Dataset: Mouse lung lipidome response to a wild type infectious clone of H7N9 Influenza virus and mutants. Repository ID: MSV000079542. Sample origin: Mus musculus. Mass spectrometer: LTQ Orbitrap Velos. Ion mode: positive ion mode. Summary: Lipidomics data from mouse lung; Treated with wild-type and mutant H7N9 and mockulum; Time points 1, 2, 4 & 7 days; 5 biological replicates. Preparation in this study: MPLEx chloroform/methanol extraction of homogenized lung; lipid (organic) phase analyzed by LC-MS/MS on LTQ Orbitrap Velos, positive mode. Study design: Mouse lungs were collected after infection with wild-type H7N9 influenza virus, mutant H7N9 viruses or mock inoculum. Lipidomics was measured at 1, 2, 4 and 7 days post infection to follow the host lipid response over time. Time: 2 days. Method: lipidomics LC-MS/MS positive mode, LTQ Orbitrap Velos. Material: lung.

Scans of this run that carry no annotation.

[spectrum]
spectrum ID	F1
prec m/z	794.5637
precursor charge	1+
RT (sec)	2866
m/z (Th) | I(rel) [%]
184.033 | 100
577.579 | 8
609.762 | 3
653.593 | 20
735.560 | 16
776.650 | 7

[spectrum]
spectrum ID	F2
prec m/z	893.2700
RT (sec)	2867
m/z (Th) | I(rel) [%]
258.055 | 25
629.702 | 64
630.571 | 100
635.692 | 20
707.574 | 23
753.785 | 18
783.802 | 18
833.697 | 38
847.854 | 19
857.083 | 25
861.654 | 18
874.671 | 42
875.570 | 66
876.387 | 22

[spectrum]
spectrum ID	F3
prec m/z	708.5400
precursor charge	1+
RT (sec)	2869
m/z (Th) | I(rel) [%]
184.073 | 100
185.076 | 27
186.077 | 12

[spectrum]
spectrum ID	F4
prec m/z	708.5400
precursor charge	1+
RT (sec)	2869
m/z (Th) | I(rel) [%]
183.974 | 100
184.985 | 30
185.989 | 13

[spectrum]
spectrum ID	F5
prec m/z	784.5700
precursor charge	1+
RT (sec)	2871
m/z (Th) | I(rel) [%]
183.984 | 100
184.969 | 23
186.037 | 6
599.497 | 12
643.598 | 7
725.607 | 3
726.674 | 3
766.630 | 8

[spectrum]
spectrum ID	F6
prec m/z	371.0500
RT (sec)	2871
m/z (Th) | I(rel) [%]
116.968 | 15
195.035 | 100
268.949 | 8
310.995 | 10
329.006 | 11
353.042 | 5
371.053 | 6

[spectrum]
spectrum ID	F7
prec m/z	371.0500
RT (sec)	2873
m/z (Th) | I(rel) [%]
129.006 | 16
147.014 | 12
195.057 | 28
241.118 | 17
259.189 | 55
268.980 | 5
286.905 | 4
295.086 | 17
311.123 | 9
313.145 | 4
329.022 | 100
353.062 | 32
354.133 | 4
355.135 | 28

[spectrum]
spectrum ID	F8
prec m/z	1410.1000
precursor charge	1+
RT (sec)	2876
m/z (Th) | I(rel) [%]
703.660 | 54
704.662 | 58
705.709 | 4
706.638 | 68
707.634 | 66
717.735 | 3
720.651 | 9
721.649 | 9
889.673 | 82
890.680 | 100

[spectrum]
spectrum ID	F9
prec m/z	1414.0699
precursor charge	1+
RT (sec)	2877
m/z (Th) | I(rel) [%]
706.687 | 62
707.650 | 100
708.612 | 57
720.663 | 8
721.652 | 14
722.692 | 8
890.707 | 6
891.735 | 5
1355.174 | 5

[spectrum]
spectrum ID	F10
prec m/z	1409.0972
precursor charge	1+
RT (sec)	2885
m/z (Th) | I(rel) [%]
703.611 | 59
706.582 | 78
717.665 | 4
720.632 | 8
889.645 | 100

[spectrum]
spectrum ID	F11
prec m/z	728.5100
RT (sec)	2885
m/z (Th) | I(rel) [%]
146.981 | 100
184.072 | 5
413.204 | 3
523.469 | 48
545.451 | 87
669.443 | 65
728.516 | 39

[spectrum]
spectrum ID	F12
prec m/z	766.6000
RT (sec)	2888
m/z (Th) | I(rel) [%]
183.983 | 100
480.366 | 3
496.427 | 8
583.611 | 6
624.624 | 3
625.579 | 35
661.502 | 3
707.479 | 26
708.606 | 14
721.603 | 21
748.739 | 7

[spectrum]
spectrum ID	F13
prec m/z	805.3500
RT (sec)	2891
m/z (Th) | I(rel) [%]
183.982 | 24
450.386 | 9
478.379 | 10
479.382 | 5
523.607 | 3
548.291 | 9
576.357 | 6
621.051 | 5
621.696 | 10
622.627 | 8
744.520 | 29
745.524 | 100
746.542 | 41
786.646 | 7

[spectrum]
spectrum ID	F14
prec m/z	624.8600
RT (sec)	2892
m/z (Th) | I(rel) [%]
184.029 | 100
295.273 | 17
339.310 | 37
340.387 | 13
369.308 | 15
370.200 | 24
439.702 | 15
496.510 | 13
561.593 | 31
568.559 | 16
579.638 | 14
606.497 | 61
607.424 | 72
608.312 | 24

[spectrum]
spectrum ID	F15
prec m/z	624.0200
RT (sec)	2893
m/z (Th) | I(rel) [%]
184.045 | 98
221.121 | 44
313.168 | 21
337.378 | 61
339.333 | 27
369.273 | 37
439.403 | 50
561.610 | 39
567.431 | 67
568.317 | 58
605.549 | 37
606.556 | 100
607.336 | 50
615.268 | 25

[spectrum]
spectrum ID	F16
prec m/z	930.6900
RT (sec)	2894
m/z (Th) | I(rel) [%]
308.089 | 68
550.388 | 13
625.993 | 10
673.999 | 10
762.331 | 10
802.539 | 27
804.510 | 28
828.021 | 9
853.520 | 9
870.638 | 67
889.064 | 11
896.854 | 11
912.649 | 100
913.862 | 15

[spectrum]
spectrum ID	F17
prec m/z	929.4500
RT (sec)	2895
m/z (Th) | I(rel) [%]
306.045 | 7
551.506 | 8
585.368 | 8
630.745 | 8
761.466 | 14
800.443 | 8
801.534 | 26
827.648 | 17
869.745 | 27
871.119 | 9
879.529 | 11
911.036 | 19
911.739 | 100
912.736 | 8

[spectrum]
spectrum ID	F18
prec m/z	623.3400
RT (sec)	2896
m/z (Th) | I(rel) [%]
183.982 | 43
185.103 | 34
297.285 | 23
313.366 | 48
337.271 | 45
446.290 | 20
511.354 | 36
563.283 | 29
566.610 | 38
567.456 | 100
578.582 | 41
604.804 | 37
605.614 | 90
606.566 | 44

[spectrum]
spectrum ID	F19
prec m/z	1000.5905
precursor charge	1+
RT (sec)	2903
m/z (Th) | I(rel) [%]
376.236 | 43
393.182 | 49
469.851 | 47
541.747 | 30
612.645 | 37
615.635 | 32
625.819 | 45
708.887 | 35
806.669 | 51
817.839 | 56
889.485 | 34
941.128 | 52
954.069 | 38
982.606 | 100

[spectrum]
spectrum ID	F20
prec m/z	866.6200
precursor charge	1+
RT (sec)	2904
m/z (Th) | I(rel) [%]
183.983 | 16
542.596 | 8
625.578 | 9
653.679 | 6
681.674 | 100
682.478 | 8
683.578 | 17
728.741 | 12
785.538 | 6
806.954 | 12
807.618 | 14
808.754 | 55
848.719 | 40
849.746 | 11

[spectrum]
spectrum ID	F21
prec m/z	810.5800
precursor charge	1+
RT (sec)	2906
m/z (Th) | I(rel) [%]
124.999 | 4
184.072 | 100
185.076 | 29
186.077 | 24
187.080 | 4

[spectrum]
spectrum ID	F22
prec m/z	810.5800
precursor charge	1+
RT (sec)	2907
m/z (Th) | I(rel) [%]
183.952 | 100
184.952 | 34
185.973 | 27
187.000 | 4
728.601 | 11
751.629 | 3

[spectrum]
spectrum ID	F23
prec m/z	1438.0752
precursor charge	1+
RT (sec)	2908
m/z (Th) | I(rel) [%]
706.613 | 90
720.647 | 11
732.626 | 100
746.677 | 15
889.725 | 5
915.689 | 7
1379.159 | 5

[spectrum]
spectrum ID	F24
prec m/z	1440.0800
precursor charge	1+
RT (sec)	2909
m/z (Th) | I(rel) [%]
706.580 | 64
707.586 | 92
708.561 | 52
720.577 | 9
721.675 | 16
722.666 | 7
732.636 | 62
733.606 | 100
734.579 | 68
746.629 | 9
747.602 | 14
748.577 | 8
916.707 | 7
1381.091 | 11

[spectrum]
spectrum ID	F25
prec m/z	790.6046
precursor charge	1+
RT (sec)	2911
m/z (Th) | I(rel) [%]
184.007 | 28
526.344 | 3
605.604 | 100
606.298 | 4
649.526 | 59
732.630 | 23
772.685 | 5

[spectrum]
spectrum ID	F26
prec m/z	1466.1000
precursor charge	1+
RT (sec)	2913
m/z (Th) | I(rel) [%]
732.630 | 65
733.625 | 100
734.612 | 57
746.628 | 10
747.649 | 14
748.722 | 6
915.770 | 3
916.704 | 6
917.696 | 5
1407.193 | 5

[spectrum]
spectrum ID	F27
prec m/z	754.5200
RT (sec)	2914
m/z (Th) | I(rel) [%]
146.981 | 90
184.072 | 9
219.173 | 8
318.144 | 66
439.220 | 4
549.485 | 45
571.467 | 100
572.469 | 5
695.460 | 54
696.466 | 3

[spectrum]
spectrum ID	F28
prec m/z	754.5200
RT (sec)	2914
m/z (Th) | I(rel) [%]
318.139 | 11
536.345 | 20
571.550 | 19
695.508 | 100
696.262 | 5

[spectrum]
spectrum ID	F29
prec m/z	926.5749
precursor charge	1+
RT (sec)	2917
m/z (Th) | I(rel) [%]
258.188 | 20
479.411 | 47
538.574 | 35
584.851 | 17
608.313 | 19
728.551 | 24
793.407 | 27
810.799 | 18
866.547 | 45
867.659 | 55
868.395 | 17
881.010 | 16
908.682 | 100
909.766 | 37

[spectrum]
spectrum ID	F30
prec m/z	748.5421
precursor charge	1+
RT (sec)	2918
m/z (Th) | I(rel) [%]
183.999 | 100
362.195 | 4
496.358 | 3
564.558 | 3
565.539 | 4
688.555 | 19
689.536 | 16
730.581 | 54

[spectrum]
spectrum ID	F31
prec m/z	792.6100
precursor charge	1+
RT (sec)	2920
m/z (Th) | I(rel) [%]
184.009 | 52
185.036 | 8
522.578 | 4
605.685 | 6
606.603 | 8
607.653 | 50
609.603 | 5
623.563 | 100
650.629 | 7
651.573 | 44
732.545 | 6
733.593 | 21
734.654 | 40
774.581 | 24

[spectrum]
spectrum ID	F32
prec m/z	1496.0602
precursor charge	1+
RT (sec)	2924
m/z (Th) | I(rel) [%]
706.605 | 22
732.666 | 100
733.759 | 10
746.663 | 18
748.449 | 27
762.706 | 18
763.570 | 9
764.677 | 99
790.794 | 16
947.759 | 9
1002.029 | 10
1130.049 | 65
1130.830 | 14
1437.302 | 23

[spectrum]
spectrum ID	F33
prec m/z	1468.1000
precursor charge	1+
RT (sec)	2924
m/z (Th) | I(rel) [%]
124.999 | 4
184.072 | 100
185.076 | 20
186.077 | 11

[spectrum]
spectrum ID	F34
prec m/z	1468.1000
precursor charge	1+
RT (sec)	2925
m/z (Th) | I(rel) [%]
732.649 | 26
733.641 | 73
734.634 | 100
735.629 | 75
736.617 | 26
746.728 | 3
747.635 | 11
748.665 | 13
749.635 | 10
750.642 | 3
916.753 | 3
917.725 | 6
918.791 | 6
1409.245 | 9

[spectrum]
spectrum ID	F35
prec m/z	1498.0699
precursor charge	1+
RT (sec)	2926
m/z (Th) | I(rel) [%]
732.649 | 33
733.702 | 31
734.744 | 13
746.758 | 13
748.591 | 10
749.642 | 12
750.714 | 9
764.784 | 8
765.703 | 27
766.789 | 100
780.649 | 9
792.751 | 14
1131.679 | 15
1439.157 | 8

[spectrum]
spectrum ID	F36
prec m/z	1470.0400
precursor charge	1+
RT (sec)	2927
m/z (Th) | I(rel) [%]
184.072 | 100
185.076 | 19
186.076 | 20
732.538 | 3
1298.629 | 5

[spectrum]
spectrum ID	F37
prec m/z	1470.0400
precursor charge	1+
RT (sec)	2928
m/z (Th) | I(rel) [%]
706.658 | 11
732.716 | 19
733.582 | 22
734.619 | 58
735.660 | 100
736.647 | 70
737.638 | 44
738.646 | 15
748.643 | 15
749.735 | 10
750.694 | 11
764.740 | 19
1103.704 | 14
1104.473 | 10

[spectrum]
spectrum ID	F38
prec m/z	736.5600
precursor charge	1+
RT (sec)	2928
m/z (Th) | I(rel) [%]
124.999 | 4
184.072 | 100
185.076 | 39
186.077 | 42
187.080 | 9

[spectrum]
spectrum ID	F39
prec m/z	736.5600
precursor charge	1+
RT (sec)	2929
m/z (Th) | I(rel) [%]
184.019 | 100
184.987 | 44
185.984 | 48
186.994 | 10
187.979 | 3

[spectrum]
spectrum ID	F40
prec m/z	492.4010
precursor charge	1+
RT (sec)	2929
m/z (Th) | I(rel) [%]
91.097 | 3
104.106 | 8
149.022 | 20
184.072 | 100
278.135 | 4
346.163 | 4
379.293 | 4
428.520 | 5
437.832 | 4

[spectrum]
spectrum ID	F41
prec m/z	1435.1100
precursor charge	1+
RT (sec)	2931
m/z (Th) | I(rel) [%]
703.627 | 60
717.740 | 4
732.622 | 78
746.703 | 7
915.647 | 100

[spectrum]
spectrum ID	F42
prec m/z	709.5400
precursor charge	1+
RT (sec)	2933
m/z (Th) | I(rel) [%]
184.072 | 100
185.076 | 37
186.077 | 30
187.080 | 4

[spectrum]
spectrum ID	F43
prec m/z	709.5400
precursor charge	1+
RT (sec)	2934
m/z (Th) | I(rel) [%]
183.973 | 100
184.961 | 42
185.967 | 38
186.958 | 5

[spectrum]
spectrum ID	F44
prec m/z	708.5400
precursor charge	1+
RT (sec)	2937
m/z (Th) | I(rel) [%]
184.072 | 100
185.076 | 28
186.077 | 12

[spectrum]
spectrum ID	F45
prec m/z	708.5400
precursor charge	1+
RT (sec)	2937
m/z (Th) | I(rel) [%]
184.025 | 100
185.003 | 32
186.011 | 16

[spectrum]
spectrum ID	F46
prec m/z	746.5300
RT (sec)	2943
m/z (Th) | I(rel) [%]
184.033 | 100
198.026 | 50
362.243 | 68
364.253 | 65
383.376 | 36
385.270 | 8
563.662 | 9
605.535 | 10
622.663 | 8
687.569 | 34
728.549 | 33
729.559 | 3

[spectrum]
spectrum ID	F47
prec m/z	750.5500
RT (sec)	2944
m/z (Th) | I(rel) [%]
184.024 | 100
184.981 | 22
186.053 | 9
392.378 | 3
609.621 | 4
690.598 | 5
691.613 | 11
731.553 | 5
732.593 | 48

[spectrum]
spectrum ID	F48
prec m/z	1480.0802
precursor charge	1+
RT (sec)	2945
m/z (Th) | I(rel) [%]
732.621 | 43
746.734 | 8
747.710 | 5
748.641 | 100
762.586 | 10
915.836 | 4
931.855 | 3
1113.776 | 5
1421.177 | 12

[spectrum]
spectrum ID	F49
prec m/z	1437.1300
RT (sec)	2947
m/z (Th) | I(rel) [%]
704.840 | 7
705.674 | 62
719.747 | 6
732.626 | 100
733.650 | 10
746.703 | 10
915.769 | 89
916.824 | 8
917.717 | 8

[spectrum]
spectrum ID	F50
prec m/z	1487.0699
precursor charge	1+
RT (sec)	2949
m/z (Th) | I(rel) [%]
572.549 | 7
696.534 | 8
705.708 | 7
706.634 | 74
720.734 | 11
732.659 | 15
754.641 | 22
755.650 | 37
756.630 | 34
782.662 | 100
783.661 | 11
796.671 | 13
965.823 | 13
966.835 | 9

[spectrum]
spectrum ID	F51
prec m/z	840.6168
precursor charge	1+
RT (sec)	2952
m/z (Th) | I(rel) [%]
655.620 | 100
699.668 | 12
782.666 | 53
822.621 | 6

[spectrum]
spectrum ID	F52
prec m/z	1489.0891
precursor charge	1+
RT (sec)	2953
m/z (Th) | I(rel) [%]
706.652 | 14
707.637 | 18
708.625 | 8
732.651 | 97
733.711 | 6
746.680 | 14
757.819 | 7
758.673 | 100
772.618 | 14
782.661 | 15
783.662 | 25
784.666 | 15
941.787 | 6
1431.071 | 9

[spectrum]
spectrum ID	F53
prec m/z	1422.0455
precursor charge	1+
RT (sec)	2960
m/z (Th) | I(rel) [%]
654.805 | 22
690.585 | 100
704.360 | 11
732.623 | 76
814.914 | 15
873.214 | 64
874.169 | 29
916.536 | 13
1237.767 | 18
1252.745 | 13
1269.127 | 19
1281.026 | 15
1362.927 | 29
1404.274 | 30

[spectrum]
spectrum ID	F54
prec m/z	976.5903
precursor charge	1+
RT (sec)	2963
m/z (Th) | I(rel) [%]
233.144 | 19
391.184 | 19
692.536 | 20
706.765 | 22
720.564 | 41
745.746 | 25
776.838 | 25
782.663 | 30
830.935 | 22
891.565 | 22
917.595 | 45
918.362 | 43
948.881 | 21
958.728 | 100

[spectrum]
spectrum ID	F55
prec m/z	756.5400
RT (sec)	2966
m/z (Th) | I(rel) [%]
183.997 | 17
571.499 | 4
572.549 | 14
573.513 | 16
695.507 | 7
696.556 | 87
697.513 | 100
698.214 | 4

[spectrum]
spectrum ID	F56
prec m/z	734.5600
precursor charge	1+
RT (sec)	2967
m/z (Th) | I(rel) [%]
184.076 | 100
185.045 | 27
186.049 | 11

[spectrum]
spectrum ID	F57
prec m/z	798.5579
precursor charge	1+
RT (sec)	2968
m/z (Th) | I(rel) [%]
184.003 | 70
414.286 | 8
478.400 | 6
496.441 | 5
613.678 | 3
614.629 | 5
615.619 | 5
738.607 | 22
739.590 | 20
780.649 | 100
781.702 | 3

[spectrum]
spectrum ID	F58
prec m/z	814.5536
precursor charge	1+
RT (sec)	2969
m/z (Th) | I(rel) [%]
184.001 | 21
476.442 | 3
478.367 | 4
628.657 | 4
629.612 | 100
672.708 | 4
673.592 | 5
754.586 | 8
755.571 | 7
770.544 | 5
796.642 | 25

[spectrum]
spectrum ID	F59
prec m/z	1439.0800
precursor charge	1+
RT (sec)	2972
m/z (Th) | I(rel) [%]
705.791 | 6
706.611 | 89
707.590 | 81
720.612 | 11
721.633 | 14
732.624 | 90
733.620 | 100
734.588 | 9
746.714 | 11
747.713 | 13
915.674 | 10
916.689 | 18
917.743 | 8
1380.115 | 9

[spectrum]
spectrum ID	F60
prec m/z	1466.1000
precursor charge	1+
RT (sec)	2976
m/z (Th) | I(rel) [%]
732.644 | 63
733.654 | 100
734.646 | 56
746.672 | 8
747.665 | 15
748.629 | 8
916.735 | 7
917.693 | 5
1407.193 | 7

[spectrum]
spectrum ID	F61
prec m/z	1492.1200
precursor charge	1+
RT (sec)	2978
m/z (Th) | I(rel) [%]
732.646 | 67
733.663 | 98
734.625 | 48
746.694 | 10
747.657 | 14
748.770 | 8
758.687 | 60
759.643 | 100
760.647 | 67
772.648 | 7
773.724 | 15
774.668 | 12
784.723 | 7
1433.146 | 11

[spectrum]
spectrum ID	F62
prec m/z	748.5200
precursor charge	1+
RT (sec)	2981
m/z (Th) | I(rel) [%]
184.058 | 27
361.319 | 24
388.289 | 100
388.983 | 5
607.607 | 4
688.562 | 8
689.586 | 6
730.649 | 26

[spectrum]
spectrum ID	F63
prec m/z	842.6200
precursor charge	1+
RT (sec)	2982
m/z (Th) | I(rel) [%]
184.084 | 6
655.670 | 12
656.646 | 13
657.680 | 100
659.651 | 3
782.664 | 5
783.595 | 23
784.667 | 76
824.580 | 11

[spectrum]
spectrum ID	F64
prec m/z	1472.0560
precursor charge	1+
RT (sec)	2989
m/z (Th) | I(rel) [%]
690.628 | 38
698.051 | 13
706.676 | 37
732.739 | 100
733.753 | 13
737.816 | 10
740.649 | 72
754.651 | 11
755.349 | 23
766.860 | 42
782.757 | 15
1126.418 | 25
1413.086 | 25
1453.934 | 20

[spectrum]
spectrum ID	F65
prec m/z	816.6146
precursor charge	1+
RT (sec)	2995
m/z (Th) | I(rel) [%]
184.036 | 12
629.647 | 4
630.679 | 5
631.650 | 32
675.613 | 100
756.677 | 4
758.751 | 24
798.674 | 8

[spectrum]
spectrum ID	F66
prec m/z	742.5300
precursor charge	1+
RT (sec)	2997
m/z (Th) | I(rel) [%]
146.981 | 7
184.072 | 100
313.272 | 12
314.276 | 13
315.279 | 7
537.487 | 4
559.469 | 3
601.507 | 20

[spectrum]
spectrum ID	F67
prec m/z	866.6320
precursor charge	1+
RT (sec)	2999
m/z (Th) | I(rel) [%]
184.056 | 8
526.523 | 6
676.660 | 6
680.711 | 9
681.653 | 100
725.654 | 18
728.410 | 6
781.578 | 9
806.715 | 15
807.613 | 18
808.670 | 46
809.517 | 5
848.651 | 21
849.637 | 9

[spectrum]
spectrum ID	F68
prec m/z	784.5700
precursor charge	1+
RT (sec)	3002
m/z (Th) | I(rel) [%]
184.057 | 100
185.060 | 30
186.051 | 12

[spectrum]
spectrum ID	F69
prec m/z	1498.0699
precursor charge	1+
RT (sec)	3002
m/z (Th) | I(rel) [%]
496.560 | 21
716.715 | 43
732.601 | 100
734.682 | 22
740.611 | 53
749.892 | 22
750.771 | 48
758.784 | 60
766.753 | 87
780.805 | 36
782.736 | 20
783.710 | 15
792.515 | 16
1132.406 | 17

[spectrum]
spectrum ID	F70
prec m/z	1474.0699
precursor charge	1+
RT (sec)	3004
m/z (Th) | I(rel) [%]
571.557 | 7
692.578 | 9
700.396 | 7
716.554 | 17
732.733 | 30
742.773 | 100
754.737 | 19
755.588 | 12
756.620 | 12
758.603 | 20
759.762 | 9
798.692 | 12
839.013 | 10
1122.388 | 11

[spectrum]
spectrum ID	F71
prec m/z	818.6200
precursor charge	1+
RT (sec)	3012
m/z (Th) | I(rel) [%]
184.018 | 29
429.077 | 6
503.159 | 16
562.442 | 5
633.677 | 81
649.604 | 14
676.549 | 8
677.672 | 56
747.843 | 8
758.754 | 9
759.609 | 31
760.648 | 100
800.637 | 43
801.722 | 6

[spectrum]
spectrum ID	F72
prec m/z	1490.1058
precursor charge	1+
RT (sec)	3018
m/z (Th) | I(rel) [%]
732.638 | 90
746.701 | 13
758.659 | 100
772.732 | 15
915.795 | 5
941.723 | 7
1431.240 | 6

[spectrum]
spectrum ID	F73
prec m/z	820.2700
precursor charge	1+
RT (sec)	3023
m/z (Th) | I(rel) [%]
184.003 | 51
281.025 | 38
373.227 | 23
429.102 | 34
430.052 | 31
431.174 | 56
447.133 | 31
503.209 | 47
504.194 | 51
505.124 | 100
521.192 | 26
743.124 | 84
757.244 | 36
761.628 | 60

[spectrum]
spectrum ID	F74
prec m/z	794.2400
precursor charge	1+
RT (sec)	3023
m/z (Th) | I(rel) [%]
184.056 | 12
283.058 | 14
373.055 | 9
431.083 | 22
432.165 | 11
433.129 | 14
447.098 | 13
505.135 | 33
506.084 | 23
507.141 | 41
652.571 | 27
653.591 | 21
745.047 | 100
759.217 | 38

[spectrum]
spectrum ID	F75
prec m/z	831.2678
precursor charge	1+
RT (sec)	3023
m/z (Th) | I(rel) [%]
91.054 | 4
93.070 | 3
95.085 | 6
109.101 | 3
121.101 | 3
124.999 | 4
135.116 | 3
146.981 | 100
184.072 | 61
339.287 | 6
489.235 | 4
625.513 | 7
647.496 | 31
648.500 | 15

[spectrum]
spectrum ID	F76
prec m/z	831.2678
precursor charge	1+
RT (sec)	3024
m/z (Th) | I(rel) [%]
647.632 | 15
648.616 | 8
771.613 | 100
772.595 | 44

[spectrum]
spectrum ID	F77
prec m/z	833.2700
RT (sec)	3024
m/z (Th) | I(rel) [%]
184.035 | 89
185.111 | 5
355.056 | 5
356.080 | 4
647.599 | 5
648.687 | 8
649.655 | 11
650.711 | 3
732.732 | 4
772.711 | 15
773.609 | 100
774.727 | 20
814.691 | 6
815.632 | 9

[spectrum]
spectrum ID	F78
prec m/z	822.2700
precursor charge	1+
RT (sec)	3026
m/z (Th) | I(rel) [%]
184.141 | 100
283.080 | 29
431.170 | 39
432.154 | 22
433.212 | 24
505.203 | 69
506.159 | 30
507.188 | 40
745.267 | 87
759.259 | 69
762.588 | 64
763.570 | 64
803.614 | 26
804.733 | 63

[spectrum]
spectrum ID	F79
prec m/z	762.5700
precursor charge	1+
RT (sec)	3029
m/z (Th) | I(rel) [%]
120.965 | 10
124.999 | 6
164.007 | 7
184.072 | 100
185.076 | 30
186.077 | 30
187.080 | 7
313.272 | 5
621.482 | 9

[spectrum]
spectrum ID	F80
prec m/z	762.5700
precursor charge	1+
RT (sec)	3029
m/z (Th) | I(rel) [%]
184.072 | 69
185.061 | 27
186.043 | 31
187.116 | 8
577.678 | 11
621.595 | 100
639.734 | 7
719.607 | 84
744.739 | 5

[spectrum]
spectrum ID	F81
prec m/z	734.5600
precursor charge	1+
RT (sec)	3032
m/z (Th) | I(rel) [%]
184.044 | 100
184.987 | 26
186.039 | 10

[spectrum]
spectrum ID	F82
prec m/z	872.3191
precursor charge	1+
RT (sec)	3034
m/z (Th) | I(rel) [%]
184.019 | 32
297.088 | 13
478.338 | 24
502.388 | 46
503.361 | 18
576.458 | 14
615.409 | 33
616.533 | 34
687.787 | 65
811.595 | 100
812.668 | 100
813.674 | 35
853.751 | 18
854.662 | 83

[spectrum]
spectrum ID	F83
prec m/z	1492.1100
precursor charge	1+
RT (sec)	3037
m/z (Th) | I(rel) [%]
732.647 | 54
733.665 | 100
734.649 | 53
746.670 | 7
747.678 | 12
748.726 | 8
758.685 | 60
759.684 | 100
760.673 | 66
772.706 | 8
773.697 | 12
774.703 | 9
942.771 | 7
1433.217 | 8

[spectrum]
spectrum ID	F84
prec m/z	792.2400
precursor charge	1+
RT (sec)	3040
m/z (Th) | I(rel) [%]
184.055 | 23
281.014 | 17
371.202 | 15
429.175 | 18
430.098 | 15
431.098 | 24
503.211 | 27
504.152 | 30
505.125 | 70
650.602 | 41
651.607 | 100
742.566 | 25
743.289 | 88
757.268 | 42

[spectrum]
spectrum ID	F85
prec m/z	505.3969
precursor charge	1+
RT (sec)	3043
m/z (Th) | I(rel) [%]
221.126 | 14
281.047 | 57
282.077 | 25
283.060 | 63
416.123 | 10
417.112 | 54
446.313 | 12
459.464 | 10
460.363 | 44
461.392 | 9
487.443 | 100
488.398 | 29
489.138 | 16
497.009 | 18

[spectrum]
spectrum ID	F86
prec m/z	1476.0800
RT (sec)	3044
m/z (Th) | I(rel) [%]
716.574 | 11
717.645 | 52
718.582 | 55
720.386 | 16
732.663 | 20
743.614 | 9
744.693 | 13
756.601 | 14
758.684 | 100
759.677 | 48
772.780 | 25
788.629 | 9
941.924 | 57
942.803 | 67

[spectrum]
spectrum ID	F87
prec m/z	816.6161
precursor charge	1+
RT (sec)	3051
m/z (Th) | I(rel) [%]
184.029 | 4
631.657 | 19
675.596 | 44
758.651 | 100
798.757 | 4

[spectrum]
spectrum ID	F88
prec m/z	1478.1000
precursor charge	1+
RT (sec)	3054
m/z (Th) | I(rel) [%]
720.637 | 80
721.439 | 3
734.601 | 10
758.655 | 100
772.743 | 13
903.752 | 5
941.841 | 5
1419.160 | 6

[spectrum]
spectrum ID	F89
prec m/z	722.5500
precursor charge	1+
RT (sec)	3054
m/z (Th) | I(rel) [%]
124.999 | 4
146.981 | 9
184.072 | 100
185.076 | 25
186.077 | 11

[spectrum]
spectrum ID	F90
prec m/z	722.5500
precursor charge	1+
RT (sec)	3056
m/z (Th) | I(rel) [%]
184.033 | 100
185.010 | 29
185.994 | 11
362.245 | 17
364.263 | 9
597.571 | 3
598.563 | 37
704.546 | 4

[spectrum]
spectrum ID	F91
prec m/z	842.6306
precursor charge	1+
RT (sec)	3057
m/z (Th) | I(rel) [%]
183.999 | 7
655.695 | 9
656.698 | 18
657.684 | 100
701.649 | 30
782.698 | 5
783.606 | 9
784.702 | 38
824.793 | 5
